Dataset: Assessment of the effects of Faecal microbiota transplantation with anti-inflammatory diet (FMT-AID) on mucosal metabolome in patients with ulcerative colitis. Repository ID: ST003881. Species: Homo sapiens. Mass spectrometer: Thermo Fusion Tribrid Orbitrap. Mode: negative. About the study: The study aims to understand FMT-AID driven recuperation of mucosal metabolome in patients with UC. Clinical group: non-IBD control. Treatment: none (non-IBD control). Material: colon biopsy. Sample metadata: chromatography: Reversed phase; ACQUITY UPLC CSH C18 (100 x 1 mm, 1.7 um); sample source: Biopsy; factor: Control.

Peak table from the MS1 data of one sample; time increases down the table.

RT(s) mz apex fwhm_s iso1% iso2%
663 398.3281 8.2e4 10 - -
663 412.3440 7.2e4 10 - -
663 325.2752 6.1e4 9 - -
663 508.3416 5.9e4 11 - -
663 612.5579 3.7e4 16 39 -
663 135.0826 3.3e4 7 - -
663 277.1233 2.7e4 23 - -
663 541.3663 1.7e4 7 - -
665 422.2687 9.9e4 7 - -
665 452.2945 9.2e4 10 - -
665 293.1759 7.3e4 14 23 -
665 281.2566 6.2e4 9 - -
665 281.2607 4.4e4 7 - -
665 491.3601 3.3e4 21 - -
665 311.2597 3.1e4 9 - -
665 117.0188 2.3e4 46 - -
665 327.2907 2.1e4 14 - -
667 563.5052 2.9e5 7 35 -
667 552.2043 1.8e5 9 29 -
667 646.4281 1.6e5 9 49 -
667 209.0948 1.5e5 72 7 -
667 468.1827 1.0e5 11 26 -
667 257.2125 9.6e4 9 - -
667 275.2022 7.3e4 7 - -
667 355.2648 6.8e4 7 - -
667 653.4070 4.9e4 7 - -
667 776.5825 4.8e4 9 - -
667 313.2751 4.1e4 7 - -
667 317.2256 4.0e4 7 - -
667 454.2034 3.8e4 9 - -
667 323.2595 3.8e4 9 - -
667 113.0695 3.7e4 7 - -
667 510.2372 3.4e4 7 - -
667 339.1735 3.3e4 35 - -
667 70.3120 3.1e4 7 - -
667 396.1980 3.0e4 9 - -
667 285.1264 2.4e4 75 - -
667 704.4337 2.3e4 9 - -
667 137.8917 2.3e4 19 - -
667 210.0408 2.2e4 39 - -
667 463.3435 2.2e4 21 - -
667 70.3126 2.0e4 7 - -
667 251.0927 1.9e4 79 - -
667 433.2730 1.8e4 100 - -
667 194.0458 1.7e4 42 - -
667 467.3742 1.7e4 16 - -
667 165.0192 1.5e4 14 - -
667 257.1396 1.4e4 49 - -
667 123.0086 1.3e4 18 - -
668 128.9496 2.4e5 11 - -
668 368.2811 1.9e5 7 - -
668 400.1483 1.8e5 7 19 28
668 403.3071 1.4e5 9 25 -
668 655.4228 1.1e5 5 - -
668 379.1800 1.0e5 9 - -
668 519.2524 8.8e4 7 - -
668 426.1722 7.4e4 11 - -
668 588.2537 6.5e4 9 - -
668 691.3999 6.3e4 5 - -
668 411.2074 4.0e4 11 - -
668 281.2374 3.8e4 11 - -
668 765.5331 3.5e4 9 - -
668 662.4227 3.2e4 7 - -
668 168.0301 3.1e4 46 - -
668 585.4879 2.8e4 7 - -
668 665.4303 2.6e4 9 - -
668 395.2299 2.4e4 9 - -
668 285.2436 2.3e4 18 - -
668 511.2878 2.3e4 7 - -
668 144.0664 1.5e4 31 - -
668 193.0353 1.4e4 28 - -
670 758.4248 2.2e5 7 39 -
670 393.2784 1.9e5 7 - -
670 249.1498 1.7e5 18 16 -
670 478.3289 1.7e5 9 - -
670 417.2240 1.7e5 9 21 -
670 421.2967 1.3e5 7 - -
670 429.1801 7.3e4 14 26 39
670 395.2755 6.1e4 7 - -
670 129.9757 5.0e4 9 - -
670 584.3583 3.1e4 12 - -
670 410.1772 2.7e4 16 - -
670 169.0142 1.4e4 42 - -
670 341.2703 1.3e4 12 - -
672 717.4110 2.1e5 7 39 -
672 596.2982 1.5e5 5 36 -
672 77.3813 1.3e5 5 - -
672 423.2760 1.1e5 9 - -
672 496.3049 1.1e5 5 - -
672 299.2020 4.7e4 9 - -
672 389.2471 4.3e4 7 - -
672 251.2017 1.8e4 14 - -
674 556.3186 2.8e5 9 - -
674 485.0692 2.7e5 5 - -
674 652.2936 1.1e5 9 36 -
674 506.3259 1.0e5 9 - -
674 399.2758 9.1e4 7 - -
674 77.0459 8.8e4 5 - -
674 583.3370 7.9e4 5 - -
674 558.3155 7.8e4 9 26 -
